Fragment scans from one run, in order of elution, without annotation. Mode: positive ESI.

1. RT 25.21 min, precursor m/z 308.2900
111.1341:100 138.1340:68 151.1642:36 208.2252:73 272.1559:22

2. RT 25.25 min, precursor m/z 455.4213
138.1825:4 213.2459:100 298.3604:4 381.4446:3 392.4296:4 395.4175:8 399.3717:18 408.4974:4 410.4591:9 411.3972:3 419.5022:4 420.6571:4 436.5038:8 437.4931:56

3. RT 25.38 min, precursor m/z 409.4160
111.1108:14 149.1191:76 163.0751:23 169.2094:16 219.1632:15 225.2595:15 231.2804:30 239.2903:22 297.3461:22 353.3716:100 363.3027:54

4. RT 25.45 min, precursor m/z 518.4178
138.1801:6 149.0763:6 209.1729:5 321.3842:29 347.3859:5 406.4313:100 441.4293:7 444.5162:26 458.5455:14 459.5267:5 473.5365:5 499.9315:4 500.6053:19 501.5077:14

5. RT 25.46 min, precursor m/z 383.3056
155.1262:6 185.1028:7 197.1881:5 225.2724:6 239.2288:5 257.2049:8 261.2836:12 267.2950:4 309.2853:15 323.3775:16 327.2771:100 364.4347:15 365.4439:53 366.4378:12

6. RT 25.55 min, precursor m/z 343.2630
189.1429:14 217.2755:100 287.3170:53 326.3776:3

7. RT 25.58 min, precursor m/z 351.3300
109.1029:10 123.1502:11 137.1000:6 151.1860:11 165.2082:6 207.2613:7 239.2849:33 291.3518:5 293.3442:69 293.9492:6 295.3445:6 310.2589:7 315.3888:16 333.3900:100

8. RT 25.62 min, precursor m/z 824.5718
171.1519:17 199.1571:2 227.2494:100 309.3689:2 431.3536:4 475.5405:2 487.4493:4 807.0001:10 807.7339:39

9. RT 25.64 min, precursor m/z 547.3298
391.3864:7 434.4858:11 435.4804:14 487.4630:71 488.4729:32 489.4644:23 490.5707:7 491.4327:10 501.5931:8 503.4978:10 511.5498:11 528.5984:37 529.5669:100 530.5007:18

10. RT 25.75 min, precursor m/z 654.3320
91.9750:4 133.0861:13 140.1433:5 177.1107:4 227.2012:8 283.2635:33 309.2790:73 310.2826:100 311.2854:74 324.8865:4 373.1789:6 406.8406:4 504.2262:4 542.4467:5

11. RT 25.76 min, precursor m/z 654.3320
283.3397:5 310.3313:22 311.3539:9 373.3176:3 398.4145:3 542.5942:8 595.8871:2 596.6707:4 609.7285:5 619.6937:2 635.7800:10 636.6489:60 637.6082:100 638.4525:2

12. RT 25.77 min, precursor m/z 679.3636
184.1580:100 185.0833:6 537.6113:3 566.6426:3 567.6135:15 604.6227:3 619.7834:3 621.5977:9 623.5924:8 643.6590:4 647.6961:10 660.6909:7 661.6921:17 662.6756:8

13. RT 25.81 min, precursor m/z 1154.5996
648.1987:10 700.7437:16 767.5863:11 809.8004:10 898.8860:13 986.8063:9 1001.1188:9 1042.1207:15 1043.2882:18 1067.9064:16 1123.5203:14 1136.8062:34 1138.0254:100 1145.2362:11

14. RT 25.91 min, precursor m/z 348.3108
95.0852:51 109.1010:45 113.8963:36 123.1169:61 127.1590:36 136.0619:100 151.0958:49 166.0946:53 215.1052:38 248.9158:36 257.3072:34 259.8159:36 330.2785:92 330.3104:51

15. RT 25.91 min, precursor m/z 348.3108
136.1486:9 149.1871:14 151.1252:100 152.1757:63 155.0002:8 166.1868:19 178.1316:10 206.2378:10 225.9890:9 238.2073:16 262.1187:9 290.2793:19 302.3476:11 339.7917:9

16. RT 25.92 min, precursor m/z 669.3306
181.0261:9 245.0938:4 283.1097:3 301.1567:8 313.1204:7 369.1830:69 501.1437:4 557.2073:35 613.2700:100 669.3323:42

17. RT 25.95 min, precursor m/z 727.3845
543.6735:3 614.6624:2 615.6804:2 628.7521:3 667.6046:28 668.7052:17 669.5383:100 670.6340:2 708.6833:4 709.6359:7 710.5674:2

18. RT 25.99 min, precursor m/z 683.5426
181.0261:14 259.1090:7 283.1104:11 313.1202:26 369.1830:100 516.4009:5 543.1907:28 569.4778:4 571.2230:37 597.4702:4 599.2542:30 627.2849:78 655.3184:9 683.5507:4

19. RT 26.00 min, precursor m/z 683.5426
341.1844:3 355.2712:3 369.2679:8 429.1840:18 530.6889:3 571.5402:7 597.6456:3 627.4394:100 628.4454:17 638.4841:4 647.7604:4 653.6692:7 665.5939:10 666.4547:5

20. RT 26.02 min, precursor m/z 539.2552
107.0493:44 117.0699:4 121.0649:3 131.0493:4 131.0855:12 133.0648:4 145.0649:4 159.0806:100 175.0156:23 184.0734:4 231.0780:12 283.2635:20 284.2670:9 314.1934:3

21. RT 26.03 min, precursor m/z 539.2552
131.0788:5 159.1068:37 175.0924:12 231.1320:29 231.7497:3 253.2009:12 284.3459:4 287.3327:3 479.5217:4 481.5261:3 483.3322:100 520.6218:11 521.5894:63 522.5339:42

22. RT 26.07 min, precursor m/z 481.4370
229.2386:4 253.2612:3 337.3778:3 365.4409:3 369.3646:3 397.4367:9 407.4499:9 421.4803:15 424.5006:5 425.3980:31 436.5021:4 462.5077:30 463.5155:100 464.4613:17

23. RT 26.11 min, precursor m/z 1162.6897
199.1694:100 200.1729:37 226.0285:5 227.2009:89 228.2045:43 260.2836:6 619.8154:6 706.0555:6 721.7665:6 772.9474:6 962.1022:5 1079.1841:6 1159.1373:6 1159.8685:9

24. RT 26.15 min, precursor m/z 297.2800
111.0953:100 139.1321:27 142.1883:34 179.1161:26 238.2658:15 247.2671:15 255.2990:66 266.2913:20 280.3358:48

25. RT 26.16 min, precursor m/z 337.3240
109.1101:88 111.0807:63 113.1303:72 125.1441:65 137.1698:100 179.1642:51 193.2248:53 197.2138:42 205.1764:39 267.2547:43 277.3373:70 279.3087:68 281.3530:80 295.3239:67

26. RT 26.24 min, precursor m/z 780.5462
171.2084:41 227.2558:100 227.9417:14 431.4433:4 475.4572:3 487.5739:5 721.7345:8 762.9427:8 763.7709:59

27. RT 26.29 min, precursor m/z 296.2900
137.1824:63 153.1571:73 168.9711:38 185.0070:59 196.1008:40 199.2220:51 204.9796:39 226.9997:88 235.2449:47 237.0502:96 238.2043:81 239.2341:51 252.1146:100 269.2214:42

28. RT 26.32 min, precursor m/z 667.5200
309.2791:3 496.3539:38 524.3484:9 529.3866:4 543.4044:4 580.4120:100 667.5179:33

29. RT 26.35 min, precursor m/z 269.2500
81.0262:7 127.1326:10 140.1783:16 155.1830:52 155.9185:14 175.0948:11 186.0833:30 189.2237:8 207.2600:24 215.2717:59 251.2733:100

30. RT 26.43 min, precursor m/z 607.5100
383.3657:11 453.5288:8 474.5815:26 478.5400:3 487.5883:4 494.5736:7 495.5446:100 496.4008:2 517.5869:4 551.4889:6 560.6771:26 589.6707:12 590.6811:44 592.6335:2

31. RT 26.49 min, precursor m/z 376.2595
140.1701:4 194.2380:4 207.1974:4 221.2496:4 249.2444:4 250.2396:4 262.2413:4 263.2628:4 293.2472:26 302.3734:11 313.3557:5 320.3202:11 358.3988:100 359.3977:12

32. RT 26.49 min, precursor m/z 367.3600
109.1445:23 111.1523:16 123.1621:95 125.0504:12 137.1546:25 139.1691:8 151.1624:28 163.1495:12 165.1934:16 185.2225:11 205.2550:13 223.2741:6 299.3606:7 311.3352:100

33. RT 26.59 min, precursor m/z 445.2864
333.1616:4 389.2245:100 445.2869:46

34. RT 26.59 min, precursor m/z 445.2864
389.3637:100 389.9680:12 429.2021:14

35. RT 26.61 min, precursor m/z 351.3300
109.1461:13 123.1374:9 137.1641:7 151.1689:9 165.1776:7 191.2330:6 207.2435:7 267.2979:6 281.3000:5 293.3607:80 295.2739:9 305.3779:6 332.6837:5 333.4130:100

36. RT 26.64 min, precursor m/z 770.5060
184.0736:9 293.1865:14 376.2600:100 382.2126:14 383.1967:9 465.2859:19 466.2704:92 483.2966:31 484.2808:4 549.3439:22 567.3544:34 668.4390:13 686.4506:9 770.5067:45

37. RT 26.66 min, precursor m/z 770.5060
293.2938:5 376.3486:65 382.3884:2 465.3875:10 466.3861:100 467.3641:3 483.5041:3 549.4658:19 567.4910:84 568.6755:3 667.6705:4 668.5853:78 711.7338:3 752.7041:5

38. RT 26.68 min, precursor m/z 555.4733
443.4987:12 474.6746:9 481.5680:9 492.6533:12 495.5976:19 497.5932:26 498.5727:53 499.4999:72 513.3555:8 523.6354:16 536.8140:21 537.5752:100 538.5944:61 546.8269:60

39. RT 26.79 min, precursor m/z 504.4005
138.1799:9 321.3828:28 364.4333:12 377.3334:26 378.3694:17 392.4281:77 443.4523:7 444.5034:12 445.5034:5 448.3704:9 459.4471:13 476.5782:100 486.5578:34 487.5331:31

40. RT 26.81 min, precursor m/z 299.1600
121.0285:8 149.0598:100

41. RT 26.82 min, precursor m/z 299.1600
149.1173:98 243.2010:100 281.2912:3

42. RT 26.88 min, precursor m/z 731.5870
98.0966:3 184.0737:8 465.3425:15 466.3510:3 490.3516:3 516.4025:3 533.4057:43 546.4131:4 563.4034:3 577.4680:20 618.4818:9 619.4667:95 645.5303:14 731.5927:100

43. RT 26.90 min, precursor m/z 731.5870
466.5215:3 532.6691:2 533.5955:12 576.6739:2 577.6807:4 578.6652:3 618.7988:18 619.6734:100 620.6651:3 644.7919:2 645.7385:12

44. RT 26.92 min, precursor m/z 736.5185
171.1728:41 227.2854:100 431.4005:3 487.5548:3 718.2435:4 718.9563:8 719.6995:61

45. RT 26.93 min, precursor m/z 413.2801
269.2917:8 287.2729:18 289.3106:9 291.3070:9 339.3301:10 353.3758:9 355.3464:15 356.3353:45 357.3404:39 367.4219:10 368.4477:17 394.4854:62 395.4030:100 396.4002:22

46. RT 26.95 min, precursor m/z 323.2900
123.1667:100 125.0891:47 127.0957:24 137.1703:65 139.1711:28 151.1456:67 155.1909:31 177.1553:23 179.2259:86 193.2466:45 203.2257:22 211.2694:46 239.3015:58 288.0610:28

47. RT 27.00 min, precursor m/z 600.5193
376.4218:18 446.5452:19 487.6659:4 488.5564:100 489.5757:3 528.7421:3 582.7281:4 583.5491:5 585.6644:3

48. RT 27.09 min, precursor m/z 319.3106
109.1111:12 123.1631:7 135.0931:11 149.1300:15 151.1765:18 163.2068:8 179.1400:8 189.1415:13 235.2530:9 263.2885:9 273.3018:56 300.3447:18 301.3511:100 302.0328:16

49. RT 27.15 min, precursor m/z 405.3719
95.0857:10 97.1013:6 109.1013:19 111.1169:7 121.1012:7 123.1169:19 137.0961:13 137.1325:8 139.1117:10 149.1324:5 151.1484:7 163.1481:7 387.3625:7 405.3684:100

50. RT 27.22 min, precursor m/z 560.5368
336.3898:87 419.4549:8 449.7405:41 500.7050:14 501.5935:19 502.5335:22 503.7357:15 504.5794:20 515.4503:36 524.7313:16 525.5751:13 541.6298:22 542.6349:100 543.5631:54

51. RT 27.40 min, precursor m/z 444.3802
257.3051:6 258.2628:12 318.2667:20 356.3745:11 369.4075:6 371.4174:12 372.4453:28 384.3996:13 387.3620:15 388.4298:75 412.4212:8 416.1973:12 427.4312:100 436.0056:8

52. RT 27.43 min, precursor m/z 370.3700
109.1489:18 193.2038:15 195.0442:51 204.1861:27 219.2647:14 220.2498:18 243.3024:40 258.3238:28 288.3546:38 295.1757:26 311.2699:13 328.3862:33 329.1907:100 343.2944:33

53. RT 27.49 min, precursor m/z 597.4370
521.5205:5 523.7090:3 537.7271:4 539.6876:8 540.8325:4 541.5809:10 551.6231:4 552.6552:3 565.2712:5 572.8112:9 578.7780:7 579.6315:48 580.6047:100 581.6002:4

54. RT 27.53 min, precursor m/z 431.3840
121.1572:10 131.1720:22 149.1900:29 191.2354:45 193.2299:9 198.2126:24 227.2681:19 245.2873:49 246.1436:9 321.1888:14 343.3468:21 375.4177:16 385.7307:26 413.5085:100

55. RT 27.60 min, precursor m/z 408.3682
220.2179:9 221.2212:43 222.2009:13 248.2746:3 249.2667:15 250.2928:44 266.2558:30 267.2037:2 294.3236:4 362.4359:33 363.4005:24 391.4568:100 392.2440:3 406.4983:15

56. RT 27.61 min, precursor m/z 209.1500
111.0286:4 125.1024:5 127.1502:3 131.0755:4 133.1562:3 149.1826:16 151.1811:2 166.1706:6 167.1062:2 173.1979:58 174.0728:3 191.2135:100

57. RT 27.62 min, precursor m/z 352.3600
97.1218:21 125.1550:12 142.1559:45 156.1790:24 170.1941:31 184.1906:38 185.0601:5 226.2478:81 227.2538:5 240.2914:95 254.2917:92 268.3377:100 316.3460:6 335.3545:22

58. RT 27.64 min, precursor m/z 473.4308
226.2699:5 357.4271:4 361.4185:9 389.4496:6 399.3809:5 413.4525:19 415.4969:15 417.3811:100 418.4226:7 427.4823:8 431.4791:4 454.7563:7 455.4991:100 456.4457:34

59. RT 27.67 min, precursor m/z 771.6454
297.2574:12 429.5028:23 489.4772:16 630.8162:27 640.7489:13 659.6724:99 695.8708:13 697.7992:19 711.5667:26 712.5565:14 713.6797:33 735.6744:24 753.7147:100 754.5311:51

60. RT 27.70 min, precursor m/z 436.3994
313.2995:4 314.3756:12 380.4226:2 391.4744:100 419.4539:3

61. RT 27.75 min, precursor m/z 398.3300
381.4688:100 382.0928:6

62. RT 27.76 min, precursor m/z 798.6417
444.3117:15 668.7319:17 686.8260:50 708.3292:14 724.7936:18 738.9670:26 739.7864:42 740.7737:24 741.7063:13 752.6881:27 762.9674:29 764.8077:18 780.8082:100 781.8176:61

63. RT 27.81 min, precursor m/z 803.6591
447.4779:22 519.4946:31 618.6152:38 619.6055:36 631.6475:21 656.8494:19 664.7832:25 690.8274:27 691.7520:86 701.5648:18 743.9927:56 745.7954:23 785.8009:100 786.7833:19

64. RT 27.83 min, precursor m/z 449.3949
222.9997:3 225.1734:14 239.2988:6 296.2554:6 333.3888:6 337.3825:100 338.3393:3 379.4631:4 393.3366:20 403.4942:7 404.4848:5 421.6650:4 430.5067:7 432.5042:11

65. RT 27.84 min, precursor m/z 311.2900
111.1371:36 125.1321:43 135.1316:18 139.0909:15 153.1938:13 199.0424:11 255.2747:100 265.2832:10 276.1316:12 294.2880:21

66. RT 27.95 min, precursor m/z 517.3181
95.0861:76 107.0853:35 109.1013:100 123.1165:89 137.0955:45 137.1337:52 149.0596:65 163.1112:53 164.8435:40 251.0487:60 285.9294:37 387.4084:38 405.1836:61 435.3078:51

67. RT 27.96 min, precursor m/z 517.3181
391.4086:35 429.5054:22 443.4292:37 457.4927:58 459.6711:54 461.4815:100 473.5303:27 475.5061:23 476.5613:40 480.7541:21 481.5667:38 485.5165:25 498.6597:85 500.6512:34

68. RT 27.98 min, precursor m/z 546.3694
459.4537:61 483.5353:8 485.5627:10 487.5903:8 488.8337:19 490.5496:17 501.5143:14 510.6565:11 511.5906:11 518.6616:8 527.7151:52 528.6079:93 529.5364:100 530.3855:8

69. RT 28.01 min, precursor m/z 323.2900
125.0431:28 127.1148:30 137.1665:100 141.1853:46 169.1561:59 201.2460:23 251.2382:24 263.2734:43 306.3467:72

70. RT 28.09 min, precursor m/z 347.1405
109.1217:3 151.1491:3 165.1804:6 189.1678:3 193.2481:2 206.2387:11 207.2428:8 291.2220:100 330.3561:2

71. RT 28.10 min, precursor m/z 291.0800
69.0974:23 125.1276:22 135.1686:29 147.1492:20 151.1906:100 175.2029:56 177.2162:42 197.1472:31 203.1876:33 206.2136:37 235.2845:85 245.3044:32 248.2001:20 263.2526:73

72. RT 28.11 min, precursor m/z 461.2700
107.0850:2 109.1008:4 123.1171:3 149.0592:3 243.8914:2 335.2573:2 348.1424:6 349.1460:12 404.2073:31 405.2096:100 443.3895:4 461.2665:28

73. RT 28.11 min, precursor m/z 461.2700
403.3863:11 404.3498:75 405.3014:100 405.9458:5 443.4994:7

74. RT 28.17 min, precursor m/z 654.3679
195.1308:11 196.2000:100 196.9062:3 542.7466:3 581.9270:4 582.6565:10 594.7158:6 595.6321:7 596.6648:5 597.5867:3 635.7744:5 636.6582:10 637.5211:34 645.5398:4

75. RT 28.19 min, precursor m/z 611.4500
149.0450:33 213.1485:19 221.0844:34 222.0853:18 239.0950:18 285.0097:49 286.0099:32 299.0621:26 300.0627:23 309.2791:52 355.0702:65 356.0705:100 401.9857:17 419.9955:14

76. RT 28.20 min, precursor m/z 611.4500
282.2797:2 355.2563:22 356.2256:31 357.1666:4 372.2995:2 551.5013:2 553.6635:4 555.5500:2 571.1050:3 578.2158:3 587.1133:6 593.7762:11 594.6597:100 595.7818:7

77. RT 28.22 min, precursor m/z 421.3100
269.2814:3 293.3658:4 299.3022:4 333.4094:3 347.3758:4 351.3311:6 361.3596:9 363.4407:8 365.2618:17 376.3634:12 377.4604:3 380.3941:5 403.4456:100 404.3651:7

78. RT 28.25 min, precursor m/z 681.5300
102.0678:3 117.0908:4 124.0809:3 133.0860:43 177.1120:16 181.0821:3 184.0736:6 221.1388:6 403.1929:3 417.3685:3 489.4295:3 510.3693:24 594.4267:100 681.5365:16

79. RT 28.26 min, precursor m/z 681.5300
547.0289:5 561.5917:3 593.7959:4 594.6094:100 621.5499:5 623.6157:3 624.9064:2 649.6525:2 663.7346:9 664.7082:4 673.2233:33

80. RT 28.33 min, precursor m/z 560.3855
448.5362:70 475.5025:10 497.6855:18 500.5439:16 501.6652:10 503.5077:16 504.4893:23 514.7838:8 515.6027:9 524.6562:13 525.6916:10 541.6284:37 542.6349:100 543.5923:49

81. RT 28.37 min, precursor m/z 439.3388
123.1610:10 253.2851:8 267.3230:12 271.3334:7 313.3786:12 327.3908:7 337.3095:23 380.6963:9 383.4602:100 394.4800:9 395.4492:9 398.4239:6 422.4885:23 423.4068:8

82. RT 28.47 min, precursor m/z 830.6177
311.3877:65 312.0044:4 443.4887:5 813.2139:15 813.8420:100

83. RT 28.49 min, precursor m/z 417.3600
119.0811:3 129.0539:4 131.0958:7 149.0713:11 167.0930:50 361.3031:100 361.9352:5 399.4762:28

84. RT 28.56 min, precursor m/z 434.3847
123.1671:65 124.1444:24 125.1261:38 137.1608:31 151.1662:37 193.2223:34 305.1129:29 320.7043:45 322.0807:51 323.1522:61 347.0735:21 374.3071:64 378.3620:100 418.4935:29

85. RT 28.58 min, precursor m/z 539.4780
283.2168:7 284.1378:9 451.4743:14 465.4729:8 479.3841:24 481.5227:18 483.4926:11 494.5386:23 503.6798:8 506.1776:32 507.5014:9 520.6757:9 521.7394:100 522.4290:75

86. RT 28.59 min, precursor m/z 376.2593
110.1408:6 135.1245:4 207.1647:5 208.2203:4 250.2985:7 291.3177:5 292.3184:5 293.2777:9 302.3134:9 330.3017:10 331.4070:4 334.2820:5 358.4058:100 359.3802:10

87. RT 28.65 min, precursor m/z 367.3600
95.0960:55 109.1065:78 123.1602:100 125.1356:46 137.1725:69 165.1650:88 179.2188:48 191.2374:36 205.2251:36 207.2634:46 233.2351:47 265.3340:35 307.3629:65 311.3697:32

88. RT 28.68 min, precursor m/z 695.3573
537.4293:22 593.5499:79 594.6218:53 595.6248:40 596.6085:11 597.6809:11 611.6933:7 621.6167:12 634.7697:6 635.6962:19 637.5504:13 639.5317:100 676.8934:15 677.6891:50

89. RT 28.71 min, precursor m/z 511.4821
269.2107:9 384.4530:11 385.3562:26 389.4449:5 426.4298:8 427.4919:30 437.4532:5 454.8199:7 455.5242:23 465.5422:9 467.5672:7 475.5157:8 479.4633:6 493.5313:100

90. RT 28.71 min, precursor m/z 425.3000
135.0804:1 140.1434:34 141.1467:18 149.0597:2 177.1276:3 217.1587:2 225.1825:1 285.1852:1 325.2345:1 341.2472:6 369.2433:5 397.3106:2 406.4036:1 425.3050:100

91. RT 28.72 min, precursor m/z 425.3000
149.0667:3 177.1639:4 195.1573:3 217.1948:5 219.2389:6 285.3175:4 303.3451:7 313.2927:4 341.3815:34 367.3673:6 369.3723:100 397.4228:21 407.4937:33 408.4578:4

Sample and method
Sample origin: Homo sapiens
MS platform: LTQ Orbitrap Velos
Study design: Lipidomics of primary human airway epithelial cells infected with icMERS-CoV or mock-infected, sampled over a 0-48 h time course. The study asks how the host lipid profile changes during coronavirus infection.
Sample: material: primary human airway epithelial cells; method: lipidomics LC-MS/MS positive mode, HSS T3 column, LTQ Orbitrap Velos; treatment: mock infection; time: 24 h
Project: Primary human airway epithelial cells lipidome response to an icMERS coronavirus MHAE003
